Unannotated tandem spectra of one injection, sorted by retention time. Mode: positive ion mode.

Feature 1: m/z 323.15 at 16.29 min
60.045 4
86.097 29
87.055 3
120.057 18
122.053 6
128.106 10
157.132 4
163.984 3
173.129 100
174.130 7
196.062 5
201.122 7
218.030 3

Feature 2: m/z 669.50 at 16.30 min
86.096 6
173.127 47
196.062 100
197.064 7
201.122 39
218.039 24
234.016 45
251.980 6
296.043 8
332.214 33
333.217 6
370.169 5
391.115 14
413.087 40
414.088 10
415.082 10
429.064 25
445.033 9
447.033 10
527.268 19
608.138 8
624.113 9

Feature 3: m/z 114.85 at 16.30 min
55.934 20
57.934 28
59.929 10
61.010 12
62.018 15
62.990 100
66.967 7
70.957 9
72.937 26
73.974 34
74.981 37
75.979 5
78.013 14
81.990 87
82.993 23
84.959 32
85.966 12
86.974 14
90.006 14
100.990 5
101.997 24
102.969 27

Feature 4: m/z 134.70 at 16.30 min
50.972 34
57.935 8
58.988 100
61.011 8
62.017 8
62.990 83
64.985 8
72.937 16
73.974 14
74.977 32
75.979 13
78.013 9
81.989 23
82.991 64
84.958 13
85.962 11
86.956 10
101.996 10
102.969 10
102.998 7
103.994 7
104.965 7

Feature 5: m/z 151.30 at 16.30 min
55.933 16
57.935 42
59.930 24
61.011 11
61.928 11
62.990 18
71.929 9
72.937 100
74.934 14
87.904 28
100.913 6
102.928 25
116.907 9
117.914 8
119.916 9
120.923 8
130.953 10
132.938 9
135.029 11
135.925 6
135.946 6
137.943 7

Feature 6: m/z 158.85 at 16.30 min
56.964 5
57.934 6
58.065 5
61.010 17
62.017 6
62.990 6
63.997 57
79.021 100
81.016 4
119.916 11
120.923 7
135.946 4

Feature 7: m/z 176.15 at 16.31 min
55.935 7
56.942 7
57.935 9
58.987 7
61.010 5
63.998 3
70.064 8
72.936 7
79.021 21
94.898 4
100.916 5
101.003 100
101.919 8
101.998 6
102.926 8
117.021 3
118.923 5
120.925 4
121.911 4
132.940 6
134.955 27
135.946 6

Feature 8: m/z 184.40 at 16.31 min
56.050 6
70.064 4
79.020 19
84.959 10
91.053 5
100.075 5
100.989 9
101.998 4
102.915 5
102.968 13
103.938 6
104.929 4
108.028 13
119.001 16
130.950 19
144.965 4
145.974 4
174.004 100
175.005 13
176.003 5
179.003 6
181.954 7

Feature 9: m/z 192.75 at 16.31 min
56.049 12
56.964 3
57.057 4
61.010 5
70.065 23
72.937 5
79.020 6
86.059 6
87.067 6
100.075 100
100.912 5
101.077 3
108.010 7
114.090 28
118.924 8
119.916 9
146.940 3
152.036 14
174.004 8
175.007 8
176.002 10
189.982 23

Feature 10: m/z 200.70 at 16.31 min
56.048 16
57.934 52
59.929 12
63.996 9
70.065 23
72.937 9
79.020 23
86.095 10
100.075 91
101.078 49
114.089 11
115.092 11
119.916 30
120.923 45
122.919 11
125.979 9
135.945 68
137.942 25
163.951 24
165.946 10
197.062 100
198.058 75

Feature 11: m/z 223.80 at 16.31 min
61.010 5
62.020 4
79.019 6
87.982 7
100.074 5
100.988 5
103.005 100
104.006 13
105.002 14
127.965 11
128.944 5
130.960 7
134.954 3
142.989 27
146.994 56
147.997 6
148.990 13
174.004 6
174.948 5
196.062 10
205.953 4
218.031 7

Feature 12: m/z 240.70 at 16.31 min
84.959 10
85.971 13
100.074 5
148.961 79
149.962 11
150.957 14
162.972 4
163.984 100
164.986 17
165.981 18
168.915 6
174.005 8
196.061 36
218.031 36

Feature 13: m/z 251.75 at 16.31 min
100.075 18
114.091 7
119.916 31
120.924 16
121.911 16
125.000 7
134.944 42
136.934 10
152.035 7
153.892 56
155.890 39
157.887 14
168.914 67
170.914 100
172.912 52
174.005 29
174.908 13
196.062 95
218.031 91
219.031 15
220.028 17
234.008 47

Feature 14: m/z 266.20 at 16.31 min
61.010 8
79.020 20
100.075 19
101.949 53
104.928 9
117.020 26
118.923 34
133.946 46
134.940 42
136.935 16
136.954 22
151.941 8
179.961 33
180.981 22
181.953 7
195.946 17
196.062 100
196.975 17
218.033 7
249.978 27
251.979 28
253.974 8

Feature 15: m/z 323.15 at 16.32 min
60.044 4
86.096 26
87.055 3
120.057 22
122.053 7
123.115 3
128.105 10
163.984 4
173.128 100
174.130 7
179.962 3
196.062 7
201.121 6
218.031 4
234.008 3

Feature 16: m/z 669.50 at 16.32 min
173.127 36
196.062 100
197.065 7
201.121 31
218.039 25
234.015 44
251.980 6
255.997 5
296.043 7
332.214 27
333.215 5
391.114 14
413.085 40
414.087 10
415.081 10
429.063 24
445.033 9
447.033 10
449.030 5
527.267 15
608.139 9
624.115 8

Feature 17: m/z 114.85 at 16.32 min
55.934 20
57.934 30
58.064 6
58.988 7
59.930 11
61.010 15
62.018 15
62.990 100
66.967 9
70.957 11
72.937 25
73.975 32
74.981 38
78.013 14
81.990 84
82.992 22
84.959 29
85.965 13
86.974 13
90.005 11
101.997 29
102.970 26

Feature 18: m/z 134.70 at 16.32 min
50.972 36
55.933 7
57.934 11
58.988 100
61.010 10
62.017 7
62.990 84
72.937 21
73.974 11
74.978 42
75.979 11
78.013 9
81.989 24
82.991 55
84.959 9
85.962 10
86.957 10
101.997 12
102.968 12
102.996 7
103.994 9
104.967 10

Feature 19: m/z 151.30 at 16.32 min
55.934 16
57.934 40
59.930 18
61.010 11
61.927 8
62.989 13
71.928 9
72.937 100
74.935 12
87.905 21
100.912 5
102.927 19
102.967 6
103.939 5
116.908 5
117.915 8
120.922 6
130.950 8
132.941 6
135.028 6
135.925 6
135.946 6

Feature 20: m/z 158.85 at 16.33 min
56.965 5
57.935 6
58.064 5
61.010 14
62.019 6
62.989 5
63.997 59
79.020 100
81.018 4
100.075 4
119.917 10
120.924 6
135.946 4

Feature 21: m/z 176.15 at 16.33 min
55.934 11
56.941 13
57.934 9
58.988 5
61.009 6
70.064 6
72.935 12
79.020 26
100.913 4
101.002 100
101.920 12
101.947 6
101.996 8
102.927 12
118.923 5
119.914 4
119.928 4
121.913 6
132.939 8
132.956 4
134.954 42
135.947 5

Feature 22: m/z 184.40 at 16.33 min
56.049 7
57.934 3
61.011 4
63.998 5
79.020 15
84.959 8
100.075 3
100.989 7
101.997 4
102.913 5
102.970 11
103.939 5
108.028 13
119.000 12
130.951 19
144.965 4
145.973 5
174.005 100
175.006 9
176.000 3
179.001 5
181.954 7

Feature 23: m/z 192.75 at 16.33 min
56.049 11
57.056 4
61.010 5
70.065 22
72.936 7
79.020 7
86.058 4
87.067 6
100.075 100
100.912 7
101.077 3
108.011 8
114.090 26
118.924 10
119.917 7
152.035 12
174.005 8
175.004 6
176.002 8
189.982 18

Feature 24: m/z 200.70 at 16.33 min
56.049 17
57.934 35
59.930 11
70.064 16
72.936 13
79.021 25
86.094 8
100.075 100
100.988 8
101.078 55
105.898 9
114.090 12
115.093 13
119.914 33
120.923 34
122.918 11
135.946 53
137.942 27
163.953 28
165.948 10
197.064 98
198.058 74

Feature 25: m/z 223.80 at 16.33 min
61.010 4
62.018 4
79.021 9
87.982 6
100.076 6
100.988 8
103.005 100
104.005 11
105.002 13
126.958 5
127.967 11
128.946 6
130.960 8
142.990 23
146.994 52
147.995 7
148.990 8
174.005 4
174.949 3
196.061 14
218.028 6
220.031 4

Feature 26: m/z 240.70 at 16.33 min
84.959 9
85.972 11
100.074 5
148.961 73
149.962 11
150.958 13
162.971 3
163.984 100
164.985 15
165.981 18
168.915 7
174.005 9
196.061 38
218.030 35

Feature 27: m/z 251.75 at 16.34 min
100.074 18
114.090 9
119.915 37
120.923 14
121.911 13
125.000 8
134.943 41
136.934 13
153.892 60
155.890 38
157.887 13
168.914 71
170.914 96
172.912 51
174.004 35
174.907 16
196.061 100
197.064 9
218.030 94
219.031 17
220.028 17
234.008 55

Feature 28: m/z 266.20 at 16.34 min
61.010 8
79.020 18
100.074 20
100.913 8
101.949 55
104.929 8
117.020 26
118.923 33
133.946 45
134.939 42
136.936 17
136.953 18
138.950 8
179.961 27
180.979 18
181.955 9
195.944 17
196.061 100
196.975 14
249.976 26
251.980 25
253.974 9

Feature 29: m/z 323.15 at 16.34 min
60.045 4
86.096 27
87.055 3
120.057 29
122.053 8
123.115 5
128.105 10
132.080 3
152.943 4
163.984 7
173.127 100
174.130 8
179.961 5
196.062 12
201.121 7
218.031 6
234.008 6
251.980 5

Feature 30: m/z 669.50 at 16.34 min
173.126 20
196.062 100
197.065 7
201.121 17
218.038 23
234.015 44
236.014 5
251.981 6
255.999 5
296.043 6
332.214 15
391.114 14
413.086 41
414.085 10
415.082 10
429.063 23
445.032 9
447.032 11
449.031 5
527.267 9
608.136 8
624.115 8

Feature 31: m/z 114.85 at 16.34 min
55.934 20
57.935 28
58.987 5
59.929 9
61.010 14
62.018 16
62.990 100
66.967 6
70.957 10
72.937 25
73.974 32
74.982 41
78.013 14
81.990 88
82.991 23
84.958 23
85.964 10
86.975 9
90.005 15
100.988 5
101.997 26
102.969 25

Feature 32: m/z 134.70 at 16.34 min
50.972 37
55.934 6
57.934 11
58.988 100
61.010 9
62.016 6
62.989 89
64.985 6
72.937 18
73.974 11
74.978 36
75.980 11
78.012 8
81.989 25
82.990 64
84.958 14
85.962 12
86.956 9
101.998 11
102.968 11
103.993 9
104.965 7

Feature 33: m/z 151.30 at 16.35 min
55.934 23
57.935 44
59.929 22
61.011 10
61.926 10
62.018 7
62.990 21
71.928 9
72.936 100
74.936 11
87.904 14
100.913 6
102.927 28
103.938 6
116.908 10
117.913 7
119.917 9
120.925 9
130.951 7
132.939 7
135.030 9
139.939 10

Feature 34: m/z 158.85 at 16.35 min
56.964 5
57.933 5
58.066 6
61.010 17
62.018 4
62.989 5
63.998 61
79.021 100
81.015 3
100.074 5
119.917 11
120.924 6
135.946 4

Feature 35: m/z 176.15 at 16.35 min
55.933 7
56.940 7
57.934 8
58.988 4
61.010 4
63.996 3
70.064 7
72.936 9
79.021 17
94.898 4
100.912 3
101.002 100
101.921 8
101.998 8
102.930 10
117.020 3
119.916 4
120.923 5
121.910 4
132.938 6
134.953 35
135.948 4

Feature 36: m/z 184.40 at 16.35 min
56.050 6
63.997 4
70.064 4
79.021 14
84.958 8
100.074 4
100.989 5
102.914 5
102.968 14
103.940 5
104.927 3
108.029 12
119.001 14
130.951 19
144.964 3
145.975 3
174.005 100
175.006 11
176.002 4
179.001 5
181.952 9

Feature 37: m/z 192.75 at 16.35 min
56.049 13
57.057 4
61.010 4
70.064 23
72.937 5
79.021 5
84.079 3
86.060 5
87.067 5
100.075 100
100.912 5
101.078 3
108.008 6
114.090 28
118.923 7
119.917 6
134.026 3
152.036 14
174.003 7
175.007 8
176.001 8
189.982 21

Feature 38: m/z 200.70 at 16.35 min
56.050 14
57.934 44
59.930 13
70.064 17
71.067 9
72.937 9
79.019 24
86.095 9
100.075 90
100.988 9
101.077 53
105.899 8
114.086 10
115.093 13
119.914 29
120.924 35
121.911 12
135.946 50
137.941 19
163.953 25
197.064 100
198.056 63

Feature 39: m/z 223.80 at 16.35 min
61.010 6
62.018 4
79.019 10
87.983 8
100.074 7
100.988 7
103.005 100
104.006 14
105.002 16
127.966 10
128.941 5
130.959 8
142.989 25
146.994 61
147.994 8
148.993 9
174.004 4
174.948 4
196.060 13
205.954 4
218.029 6
220.034 5

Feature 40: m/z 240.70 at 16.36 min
84.959 8
85.972 12
100.074 6
148.961 75
149.961 10
150.958 13
162.971 4
163.984 100
164.985 17
165.980 16
168.914 6
174.005 8
196.062 41
218.030 41

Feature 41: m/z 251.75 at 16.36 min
100.075 17
114.090 10
119.916 31
120.923 15
121.910 14
134.942 23
134.953 13
136.934 10
153.891 49
155.891 35
157.888 12
168.915 65
170.914 91
172.911 51
174.005 35
174.907 13
189.981 8
196.061 100
218.031 84
219.034 17
220.028 21
234.008 54

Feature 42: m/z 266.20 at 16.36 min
61.009 7
79.020 19
100.075 17
100.913 7
101.948 47
104.930 8
117.020 23
118.922 32
133.945 37
134.939 34
136.934 11
136.952 16
138.948 7
179.960 26
180.979 21
191.938 7
195.945 17
196.061 100
196.973 13
249.977 23
251.978 31
253.971 9

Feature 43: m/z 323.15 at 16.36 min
86.096 29
120.056 39
122.053 11
123.115 6
128.070 8
128.104 10
132.079 8
152.942 10
163.984 15
170.915 7
172.912 5
173.126 100
174.130 9
179.960 10
196.061 29
201.120 7
218.030 14
234.007 12
249.979 7
251.980 11
253.976 5
296.042 4

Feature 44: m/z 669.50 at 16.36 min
173.126 8
196.062 100
197.064 7
201.120 8
218.038 24
234.015 45
236.013 5
249.979 4
251.980 6
255.998 5
296.042 7
332.211 7
391.115 14
413.084 42
414.086 10
415.083 9
429.062 23
445.033 10
447.032 11
449.030 6
608.137 9
624.113 9

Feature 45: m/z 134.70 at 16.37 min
50.972 34
55.934 7
57.934 10
58.988 100
61.010 9
62.018 7
62.990 93
72.936 19
73.974 13
74.977 39
75.979 16
78.013 11
81.990 30
82.991 69
84.957 13
85.962 14
86.956 8
101.997 12
102.968 12
103.969 9
103.993 7
104.966 11

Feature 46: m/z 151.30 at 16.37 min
55.934 16
57.934 33
59.930 16
61.009 7
61.927 5
62.989 15
71.928 7
72.937 100
74.935 14
87.904 12
100.913 5
102.928 19
104.935 5
108.029 5
116.909 9
117.916 9
119.914 5
120.923 6
130.949 6
132.938 8
135.029 8
137.941 6

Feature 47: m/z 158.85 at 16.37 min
56.964 4
57.934 5
58.064 5
61.010 11
62.018 5
62.990 4
63.997 55
79.020 100
81.015 3
100.075 3
119.915 13
120.923 5

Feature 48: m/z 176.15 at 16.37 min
55.933 8
56.941 9
57.934 7
58.988 5
59.928 4
61.011 3
70.065 6
72.936 12
79.020 16
101.002 100
101.920 9
101.949 4
101.997 5
102.930 9
118.921 4
119.916 4
121.912 4
132.937 7
134.954 30
135.949 4

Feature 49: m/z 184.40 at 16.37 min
56.049 7
61.012 3
70.064 4
79.020 12
84.959 8
100.073 4
100.990 5
101.995 3
102.913 3
102.969 11
103.939 5
104.930 3
108.028 10
119.000 15
130.951 18
144.965 3
174.005 100
175.007 10
176.001 5
178.999 4
181.954 6

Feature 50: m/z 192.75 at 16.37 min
56.049 11
57.057 4
61.010 4
70.065 24
72.936 4
79.020 5
86.059 5
87.066 6
100.075 100
101.078 3
108.010 6
114.090 27
118.923 7
119.917 7
152.036 13
174.004 8
175.006 8
176.002 8
189.982 17

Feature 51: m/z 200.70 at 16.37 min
56.049 16
57.934 35
59.930 10
70.065 19
71.067 13
72.936 13
79.020 22
100.075 82
101.079 60
105.902 9
114.088 18
115.093 19
119.915 29
120.923 34
121.912 11
122.917 13
135.948 55
137.943 16
163.954 20
165.948 11
197.064 100
198.058 73

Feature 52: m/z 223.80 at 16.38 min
61.011 9
62.017 5
79.019 13
87.982 6
100.075 7
100.989 8
103.005 100
104.005 14
105.002 15
127.966 14
128.945 8
130.959 8
134.952 5
142.990 33
146.994 62
147.996 5
148.992 8
174.949 5
196.061 18
205.954 4
218.029 9
219.033 4

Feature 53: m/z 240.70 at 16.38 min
84.958 5
85.972 10
100.075 5
148.961 77
149.961 9
150.958 12
163.984 100
164.984 15
165.982 16
168.915 8
174.005 7
196.062 36
218.030 35

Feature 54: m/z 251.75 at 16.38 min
100.075 18
114.090 9
119.915 34
120.924 15
121.911 15
134.943 40
136.934 9
153.892 44
155.890 36
157.887 12
168.916 67
170.914 91
172.911 49
174.006 33
174.908 14
189.982 8
196.061 100
197.065 9
218.031 87
219.032 22
220.028 19
234.009 52

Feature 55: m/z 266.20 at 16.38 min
61.010 6
79.020 16
100.074 18
101.949 48
117.020 20
118.922 27
133.947 34
134.941 31
136.934 18
136.954 13
151.942 8
179.961 25
180.981 19
181.952 9
191.941 7
195.944 16
196.061 100
196.974 15
218.030 7
249.978 24
251.980 29
253.975 8

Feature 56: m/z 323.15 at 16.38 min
86.096 36
100.074 11
120.056 49
122.052 14
128.069 22
132.079 26
152.943 31
154.939 13
163.984 46
170.915 19
172.911 13
173.127 100
179.962 33
190.120 12
196.061 84
218.030 41
234.008 37
241.996 13
249.979 18
251.979 31
253.975 12
296.043 12

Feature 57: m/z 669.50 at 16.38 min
196.062 100
197.065 7
198.059 4
218.039 24
234.015 44
236.013 5
249.979 4
251.979 6
255.998 5
271.973 5
296.043 7
391.116 14
413.086 43
414.086 11
415.083 10
429.063 24
445.034 9
447.032 12
449.032 5
451.043 4
608.139 9
624.118 9

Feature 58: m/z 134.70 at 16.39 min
50.972 38
55.934 8
57.934 11
58.988 100
61.011 9
62.989 98
64.986 9
72.936 19
73.974 15
74.978 45
75.981 15
78.012 8
81.990 33
82.990 60
84.957 13
85.960 10
86.958 12
101.998 12
102.968 13
102.993 7
103.994 7
104.967 8

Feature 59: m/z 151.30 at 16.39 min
55.934 14
57.934 42
59.929 21
61.010 11
61.928 7
62.019 6
62.989 15
71.928 8
72.937 100
74.934 11
87.905 16
102.928 24
116.908 6
117.914 7
119.914 10
120.924 9
122.918 5
130.950 9
135.025 7
135.948 5
137.942 6
139.939 6

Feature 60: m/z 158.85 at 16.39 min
56.964 5
57.934 7
58.064 7
59.929 3
61.010 15
62.017 5
62.989 6
63.997 56
79.020 100
81.015 4
100.075 4
119.916 10
120.924 5

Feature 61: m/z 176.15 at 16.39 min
55.934 10
56.942 9
57.936 11
58.987 4
61.009 5
63.997 4
70.064 9
72.937 13
79.021 26
94.898 3
100.911 5
101.002 100
101.920 9
101.997 10
102.925 11
117.021 4
118.924 5
119.916 7
120.924 5
132.939 9
134.953 45
135.949 6

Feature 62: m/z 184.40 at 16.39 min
56.048 7
63.999 3
70.065 5
79.020 14
84.958 8
91.053 4
100.076 4
100.990 7
101.998 3
102.913 5
102.968 12
102.997 4
103.941 6
108.028 10
119.001 15
130.950 22
174.005 100
175.006 9
176.002 4
179.003 5
181.953 8

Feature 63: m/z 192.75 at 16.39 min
56.049 10
57.056 4
61.010 3
70.065 22
72.936 4
79.021 6
84.079 3
86.059 5
87.066 5
100.075 100
100.913 4
101.077 4
108.009 7
114.090 27
118.922 7
119.917 6
152.037 15
174.005 8
175.007 7
176.004 10
189.982 19

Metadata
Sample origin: Brachypodium distachyon
Instrument: TripleTOF 6600
Preparation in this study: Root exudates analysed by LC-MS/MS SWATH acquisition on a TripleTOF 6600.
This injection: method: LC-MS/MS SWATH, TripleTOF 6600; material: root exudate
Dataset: Brachypodium distachyon root exudates and untargeted metabolomics
